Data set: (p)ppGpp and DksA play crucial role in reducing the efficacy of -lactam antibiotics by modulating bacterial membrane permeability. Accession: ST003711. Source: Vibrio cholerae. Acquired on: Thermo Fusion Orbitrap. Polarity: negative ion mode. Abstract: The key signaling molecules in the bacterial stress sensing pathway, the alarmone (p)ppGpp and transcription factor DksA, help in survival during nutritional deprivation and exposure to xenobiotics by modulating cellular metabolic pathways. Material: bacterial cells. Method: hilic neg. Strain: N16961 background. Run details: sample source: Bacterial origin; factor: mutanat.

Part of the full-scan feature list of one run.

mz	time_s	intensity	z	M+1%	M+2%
134.047	374	4.3e4	-	-	-
311.015	374	2.8e4	-	-	-
330.605	374	2.7e4	-	-	-
302.945	374	2.3e4	-	-	-
347.040	374	2.3e4	-	-	-
530.069	374	1.7e4	-	-	-
496.987	374	1.6e4	-	-	-
334.126	374	1.5e4	-	-	-
230.530	374	1.2e4	-	-	-
203.067	374	1.1e4	-	-	-
130.051	374	8.8e3	-	-	-
245.033	374	7.7e3	-	-	-
164.039	375	5.3e4	-	-	-
201.088	375	4.6e4	-	-	-
369.000	375	2.7e4	-	-	-
310.994	375	1.9e4	-	-	-
332.955	375	1.9e4	-	-	-
526.998	375	1.8e4	-	-	-
306.939	375	1.4e4	-	-	-
395.126	375	1.4e4	-	-	-
290.100	375	1.4e4	-	-	-
306.050	375	1.3e4	-	-	-
348.971	375	1.2e4	-	-	-
169.877	375	1.1e4	-	-	-
228.976	375	1.1e4	-	-	-
226.012	375	9.3e3	-	-	-
583.059	375	8.4e3	-	-	-
404.916	375	8.3e3	-	-	-
273.002	375	7.9e3	-	-	-
334.952	375	6.7e3	-	-	-
662.216	375	6.3e3	-	-	-
384.994	377	5.1e4	-	-	-
199.001	377	5.0e4	-	-	-
364.945	377	4.5e4	-	-	-
421.006	377	3.8e4	-	-	-
398.026	377	3.6e4	-	-	-
444.033	377	3.1e4	-	-	-
127.051	377	3.1e4	-	-	-
426.022	377	2.7e4	-	-	-
243.039	377	2.6e4	-	-	-
